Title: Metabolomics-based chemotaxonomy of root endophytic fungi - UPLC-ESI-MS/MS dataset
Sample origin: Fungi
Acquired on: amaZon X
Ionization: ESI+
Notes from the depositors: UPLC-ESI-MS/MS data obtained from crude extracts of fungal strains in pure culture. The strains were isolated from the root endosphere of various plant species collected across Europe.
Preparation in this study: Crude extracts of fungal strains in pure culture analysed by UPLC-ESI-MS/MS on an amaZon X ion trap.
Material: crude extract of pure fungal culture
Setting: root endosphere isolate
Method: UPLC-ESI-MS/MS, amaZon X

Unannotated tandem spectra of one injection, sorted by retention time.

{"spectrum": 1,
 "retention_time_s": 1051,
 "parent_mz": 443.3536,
 "msms": [[261.0340, 100], [423.2305, 59], [315.1430, 58], [327.1447, 41], [399.1754, 40], [261.9915, 37], [424.3584, 34], [427.2212, 33], [401.2442, 31], [426.1867, 24], [425.1479, 24], [257.0755, 20], [306.7444, 19], [287.1499, 19], [317.1156, 18], [308.8342, 18], [370.2784, 17], [397.1027, 17], [415.2314, 17], [242.9436, 16], [400.7774, 16], [299.0750, 16], [271.0561, 15], [316.2058, 14], [397.3256, 14], [412.2095, 14], [331.2591, 13], [297.1880, 13], [219.1156, 13], [226.9192, 13], [232.2010, 12], [412.8970, 12], [311.0532, 12], [408.2764, 11], [273.0818, 11], [317.8032, 11]]}

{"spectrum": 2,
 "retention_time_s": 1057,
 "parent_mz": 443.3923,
 "msms": [[261.0686, 100], [315.0853, 34], [427.2656, 31], [316.1438, 30], [425.3539, 30], [407.1257, 27], [370.1295, 25], [397.0379, 25], [397.2573, 23], [306.7203, 21], [401.3856, 20], [311.1771, 20], [413.2043, 19], [330.3978, 19], [226.0995, 19], [294.9890, 17], [421.2992, 17], [329.2406, 17], [308.8954, 16], [312.1160, 16], [357.0485, 16], [313.9937, 15], [441.1981, 14], [297.2318, 14], [399.1913, 14], [396.3031, 14], [372.0790, 13], [387.1286, 13], [356.2404, 13], [385.2485, 12], [398.3398, 12], [144.9906, 12], [189.9574, 11], [302.0844, 10], [255.2404, 10], [277.1155, 10]]}

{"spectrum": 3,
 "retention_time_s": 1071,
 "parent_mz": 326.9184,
 "msms": [[186.2084, 100], [187.1687, 23], [299.0889, 9], [293.0883, 7], [267.1469, 5], [167.0502, 4], [284.1080, 4], [312.9988, 4], [278.0251, 4], [286.0840, 4], [291.1110, 4], [184.0317, 4], [323.3918, 3], [232.9693, 3], [199.0817, 3], [285.1904, 3], [305.3221, 3], [231.0220, 3], [197.0532, 3], [294.9291, 3], [179.1469, 3], [241.1158, 3], [179.8658, 3], [272.0546, 3], [310.9595, 3], [173.0670, 2], [292.1058, 2], [250.0219, 2], [306.1733, 2], [250.9905, 2], [189.0797, 2], [308.1326, 2], [170.9866, 2], [195.0213, 2], [284.7765, 2], [305.0848, 2]]}

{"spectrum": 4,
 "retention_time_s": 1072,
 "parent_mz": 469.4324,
 "msms": [[339.1357, 100], [337.1597, 41], [300.2543, 38], [412.7637, 25], [378.2537, 24], [434.2508, 23], [328.1617, 23], [427.7339, 22], [392.2039, 22], [340.1385, 22], [427.2645, 22], [299.2411, 22], [413.2421, 20], [433.2658, 19], [385.2083, 19], [419.2784, 18], [386.2145, 18], [391.2310, 16], [341.1508, 16], [440.8316, 15], [426.2431, 15], [333.2278, 15], [419.7289, 14], [335.1328, 14], [420.7528, 14], [198.9454, 13], [399.2505, 13], [359.1978, 13], [300.7288, 12], [459.2118, 12], [421.1504, 12], [329.7212, 12], [420.2666, 12], [435.3019, 12], [328.6560, 12], [393.2230, 11]]}

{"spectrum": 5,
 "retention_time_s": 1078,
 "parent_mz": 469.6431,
 "msms": [[339.1448, 100], [337.1459, 53], [328.1806, 46], [341.1490, 39], [327.2210, 39], [434.2888, 33], [300.2173, 32], [420.2366, 26], [434.8308, 25], [427.2701, 22], [329.1425, 21], [340.1357, 21], [279.1763, 19], [386.2242, 17], [392.1802, 16], [335.1402, 15], [441.2711, 15], [398.2332, 14], [406.3685, 14], [379.2290, 14], [378.2065, 13], [413.6880, 13], [441.7961, 13], [322.1872, 13], [433.2937, 12], [342.1509, 12], [338.1037, 11], [420.7310, 11], [307.1781, 11], [451.3045, 11], [371.2230, 11], [300.6799, 11], [336.0438, 10], [448.2190, 10], [385.1826, 10], [299.6758, 10]]}

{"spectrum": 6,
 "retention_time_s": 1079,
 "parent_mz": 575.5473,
 "msms": [[559.3302, 100], [535.0068, 85], [447.0273, 79], [553.2397, 58], [352.2033, 55], [323.2828, 54], [495.2220, 54], [555.5975, 53], [552.5698, 53], [339.9492, 53], [534.5887, 50], [555.9092, 47], [263.2620, 46], [239.1003, 45], [553.9839, 45], [560.4304, 44], [393.1698, 43], [568.3644, 41], [553.0531, 40], [471.8656, 40], [251.0571, 40], [510.4280, 38], [519.5181, 38], [313.2867, 38], [414.7406, 37], [569.1251, 37], [489.4953, 37], [407.8055, 36], [531.3679, 36], [476.7501, 36], [551.5067, 35], [549.6686, 35], [338.1289, 34], [530.1369, 34], [191.0983, 33], [475.2746, 32]]}

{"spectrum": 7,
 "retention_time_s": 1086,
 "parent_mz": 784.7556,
 "msms": [[750.5868, 100], [600.4689, 98], [765.5455, 92], [762.0601, 82], [765.8077, 80], [775.2608, 69], [599.4528, 68], [728.5551, 66], [740.3718, 66], [523.4432, 66], [597.3982, 58], [764.4918, 58], [773.4763, 56], [736.5807, 55], [739.2378, 54], [529.3939, 54], [766.3513, 53], [760.6769, 53], [575.5195, 51], [761.3358, 51], [763.4904, 50], [601.4900, 47], [782.5518, 47], [773.1912, 47], [720.4791, 46], [737.8112, 45], [750.8370, 45], [580.1158, 44], [516.9618, 44], [743.6124, 44], [389.3343, 43], [732.1485, 43], [758.9354, 41], [737.0726, 40], [749.2435, 40], [704.4388, 40]]}

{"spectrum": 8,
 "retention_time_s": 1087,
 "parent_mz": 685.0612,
 "msms": [[666.6050, 100], [667.6253, 51], [429.0177, 15], [666.8134, 15], [668.6075, 14], [648.6088, 8], [282.2432, 7], [649.7280, 5], [429.9939, 4], [431.1254, 3], [667.9265, 3], [630.6039, 2], [666.9688, 2], [631.6176, 2], [355.0759, 2], [283.3300, 1], [650.5480, 1], [648.7489, 1], [264.2462, 1], [601.4282, 1], [384.3785, 1], [618.4856, 1]]}

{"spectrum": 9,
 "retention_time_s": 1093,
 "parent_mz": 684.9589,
 "msms": [[666.6402, 100], [667.5968, 45], [666.8906, 11], [648.6414, 11], [668.6324, 7], [667.8689, 5], [429.0303, 5], [282.2432, 5], [630.5776, 4], [649.7156, 4], [430.0496, 2], [426.4908, 1], [355.0295, 1], [300.3632, 1], [662.1489, 1], [283.1701, 1], [384.3827, 1], [631.6383, 1]]}

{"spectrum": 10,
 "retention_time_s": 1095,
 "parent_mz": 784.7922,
 "msms": [[766.4930, 100], [575.5719, 82], [739.2582, 71], [461.2483, 68], [738.7097, 66], [749.4453, 62], [751.0538, 58], [420.8997, 55], [766.1499, 54], [737.9706, 52], [524.5388, 52], [741.4783, 50], [765.3363, 49], [597.2355, 49], [754.3553, 48], [557.1782, 48], [741.7985, 47], [702.7093, 45], [653.1229, 45], [762.4223, 44], [782.5745, 44], [501.2254, 43], [709.6203, 43], [391.7408, 42], [764.5359, 41], [742.6701, 40], [738.4995, 39], [733.8041, 38], [692.1786, 37], [682.8657, 37], [517.2968, 37], [735.3657, 36], [595.9282, 34], [773.0438, 33], [736.1794, 32], [512.2381, 32]]}

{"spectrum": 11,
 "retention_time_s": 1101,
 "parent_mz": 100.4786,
 "msms": [[100.1615, 100], [100.6175, 41]]}

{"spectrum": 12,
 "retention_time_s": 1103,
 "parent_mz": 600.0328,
 "msms": [[371.1389, 100], [263.2314, 100], [583.0041, 98], [579.7106, 96], [580.8715, 90], [581.6184, 88], [521.2571, 86], [338.2212, 86], [578.3278, 85], [402.0607, 79], [416.2411, 77], [592.0236, 73], [519.8033, 73], [583.5192, 72], [467.2352, 71], [559.6156, 70], [572.5695, 70], [573.4573, 70], [576.6082, 69], [580.6245, 65], [580.2902, 65], [277.2419, 64], [494.6953, 64], [375.8051, 62], [484.3114, 61], [553.6759, 61], [554.7501, 59], [589.9830, 58], [575.5833, 58], [561.9294, 56], [594.3971, 56], [581.4178, 55], [552.8024, 55], [227.1469, 53], [578.5811, 53], [525.5644, 53]]}

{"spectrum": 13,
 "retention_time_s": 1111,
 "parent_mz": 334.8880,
 "msms": [[234.9117, 100], [236.0090, 88], [271.7385, 46], [253.9750, 37], [316.0787, 31], [255.8453, 29], [296.9822, 27], [212.0086, 26], [315.1327, 23], [172.9819, 20], [290.9094, 18], [274.8777, 18], [257.0001, 17], [256.2537, 16], [278.1414, 16], [332.7679, 16], [259.0984, 15], [254.9643, 15], [317.0148, 15], [264.0793, 15], [260.1957, 14], [166.9082, 14], [258.7155, 13], [309.9972, 13], [263.0056, 12], [317.9539, 12], [272.0134, 12], [188.0629, 12], [310.9136, 12], [314.2856, 11]]}

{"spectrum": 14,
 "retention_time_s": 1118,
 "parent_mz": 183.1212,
 "msms": [[141.9622, 100], [162.9548, 75], [159.9302, 42], [111.0240, 38], [165.0036, 29], [181.0283, 27], [159.2092, 24], [177.2073, 22], [163.8795, 22], [137.0558, 20], [164.0565, 19], [163.0869, 18], [119.1465, 11]]}

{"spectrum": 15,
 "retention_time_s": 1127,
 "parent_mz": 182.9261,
 "msms": [[163.0820, 100], [159.8411, 97], [141.8835, 94], [107.0127, 40], [135.0844, 37], [139.9282, 33], [109.0217, 23], [163.8031, 19], [110.9593, 18], [180.0862, 18], [114.0219, 16], [171.0836, 11]]}

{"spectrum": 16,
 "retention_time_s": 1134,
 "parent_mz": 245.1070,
 "msms": [[172.9657, 100], [120.0612, 38], [228.9287, 31], [226.9206, 16], [217.0737, 16], [225.8414, 14], [242.8392, 12], [201.9109, 12], [183.0646, 11], [214.9698, 9], [203.9011, 8], [220.8891, 8], [226.1669, 8], [171.0050, 8], [225.1160, 8], [207.1200, 8], [183.9594, 7], [239.2726, 7], [221.8752, 7], [206.0537, 6], [202.7716, 6], [189.1263, 6], [219.8632, 6], [240.8344, 6]]}

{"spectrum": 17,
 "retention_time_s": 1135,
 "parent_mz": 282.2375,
 "msms": [[265.1150, 100], [247.2510, 89], [180.0045, 53], [219.9861, 44], [263.2364, 38], [135.0948, 31], [201.9211, 31], [137.1704, 30], [277.9365, 29], [163.0669, 29], [253.8388, 28], [183.9327, 26], [263.9482, 26], [270.2101, 26], [265.2754, 23], [245.2312, 23], [261.1180, 23], [121.0265, 22], [254.9641, 22], [182.8985, 20], [205.0790, 19], [259.9323, 19], [262.2163, 19], [252.9436, 18], [165.0923, 18], [261.9497, 17], [221.9397, 17], [114.0044, 15], [149.0429, 15], [134.0715, 13], [223.0671, 12], [248.9059, 12], [167.0690, 11], [231.0726, 11], [266.0616, 11]]}

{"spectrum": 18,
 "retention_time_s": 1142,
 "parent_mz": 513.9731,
 "msms": [[351.2098, 100], [355.9041, 70], [487.8363, 69], [455.7722, 62], [460.3975, 58], [481.5558, 57], [497.2719, 56], [485.1780, 54], [441.4668, 51], [493.3324, 48], [505.6804, 44], [509.5777, 41], [486.2477, 39], [472.7103, 39], [508.3799, 37], [491.7119, 36], [440.7407, 36], [505.2746, 36], [458.3030, 36], [383.7121, 35], [255.2719, 34], [507.2123, 33], [509.1976, 32], [423.0535, 30], [512.4041, 28], [501.1786, 27], [487.4359, 25], [486.0571, 25], [506.5219, 22], [496.8066, 22]]}

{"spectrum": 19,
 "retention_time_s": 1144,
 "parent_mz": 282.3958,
 "msms": [[265.1296, 100], [247.1985, 74], [263.0848, 39], [245.1681, 26], [149.1015, 24], [248.9807, 21], [180.0655, 16], [169.9606, 15], [135.0563, 15], [156.0947, 14], [266.0533, 14], [204.9756, 14], [109.1462, 14], [261.7990, 13], [185.1260, 13], [248.2427, 13], [199.0843, 11], [241.9243, 11], [137.0478, 11], [176.9594, 10], [164.8619, 10], [250.0758, 10], [218.0321, 10], [225.0655, 9], [206.9287, 8], [229.0214, 8], [231.0532, 8], [192.9590, 8], [189.1782, 7], [153.1136, 7], [163.0352, 7], [221.0377, 7], [141.8668, 6], [151.1003, 6], [220.0044, 6], [182.2091, 6]]}

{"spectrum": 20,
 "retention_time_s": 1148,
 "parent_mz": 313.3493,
 "msms": [[257.2477, 100], [137.0763, 66], [123.1088, 49], [125.1096, 33], [237.1957, 29], [294.1936, 23], [292.0825, 20], [271.1155, 18], [266.9911, 18], [111.0217, 17], [251.9906, 17], [293.0001, 17], [138.0224, 16], [151.1486, 15], [238.7582, 15], [291.6931, 15], [294.9349, 13], [306.2099, 12], [291.2750, 11], [139.1167, 11], [295.2762, 11], [272.7717, 10], [165.0219, 10], [158.9569, 10], [258.2719, 9], [268.8031, 9], [251.0203, 9], [248.9277, 9], [253.8340, 8], [191.1781, 8], [223.9908, 8], [286.2718, 7], [296.2692, 7], [297.3683, 7], [198.0220, 7], [284.8734, 7]]}

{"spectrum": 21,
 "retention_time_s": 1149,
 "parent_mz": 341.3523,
 "msms": [[285.2925, 100], [229.1315, 48], [117.1011, 43], [314.2110, 41], [266.1778, 34], [284.9647, 34], [321.9380, 33], [318.7766, 33], [320.1158, 32], [109.1077, 29], [315.1279, 29], [111.1482, 27], [195.1786, 26], [316.8469, 26], [267.1077, 25], [238.1779, 23], [193.0533, 23], [317.8089, 22], [324.2381, 22], [297.1475, 21], [149.0530, 21], [267.9285, 21], [294.7437, 20], [338.9610, 20], [121.0217, 18], [156.9592, 17], [242.7955, 17], [339.7412, 16], [295.8235, 16], [323.1759, 16], [165.0765, 16], [134.9863, 15], [276.7846, 15], [286.3346, 15], [192.1782, 14], [304.1663, 14]]}

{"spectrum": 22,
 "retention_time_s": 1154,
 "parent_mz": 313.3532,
 "msms": [[238.9994, 100], [257.0875, 73], [294.8474, 60], [258.1771, 59], [239.1930, 53], [109.1331, 50], [163.0530, 45], [291.1609, 43], [296.7363, 41], [257.2857, 40], [249.9904, 39], [295.7944, 37], [297.7733, 33], [297.2075, 29], [181.0701, 27], [267.1783, 26], [251.9642, 26], [107.0668, 26], [311.8488, 25], [126.1020, 25], [240.2208, 24], [124.9280, 24], [287.2135, 23], [288.7158, 23], [237.8668, 23], [123.1187, 22], [110.9629, 22], [282.8030, 21], [271.2136, 21], [285.9354, 19], [136.9630, 19], [137.1664, 19], [293.3655, 19], [124.0205, 18], [241.8969, 18], [270.9279, 18]]}

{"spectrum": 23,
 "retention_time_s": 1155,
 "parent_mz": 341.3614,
 "msms": [[285.2478, 100], [123.1113, 73], [111.1091, 71], [312.0696, 68], [137.1026, 67], [249.3035, 62], [318.8511, 61], [270.7871, 59], [231.0969, 59], [318.0792, 58], [319.1973, 57], [274.8030, 51], [151.0836, 46], [332.0844, 44], [239.1300, 32], [320.2420, 32], [321.8968, 31], [265.2355, 28], [125.1085, 28], [252.8657, 27], [328.8970, 27], [301.7168, 27], [249.0844, 27], [282.8969, 27], [305.2402, 26], [286.0712, 24], [209.1155, 22], [255.0532, 21], [160.0840, 21], [309.1780, 20], [241.0531, 20], [299.9589, 20], [107.1468, 18], [324.7872, 18], [295.0446, 18], [317.8233, 17]]}

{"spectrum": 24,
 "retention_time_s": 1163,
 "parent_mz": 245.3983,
 "msms": [[172.9585, 100], [217.0805, 79], [120.0160, 64], [227.7994, 53], [228.1495, 40], [202.7715, 36], [226.9298, 34], [227.2762, 29], [216.9028, 27], [200.0534, 27], [201.2090, 26], [225.2408, 25], [163.0528, 22], [228.7710, 21], [225.8339, 19], [203.8028, 17], [199.1465, 12], [187.9891, 9], [204.8610, 6], [227.0938, 4]]}
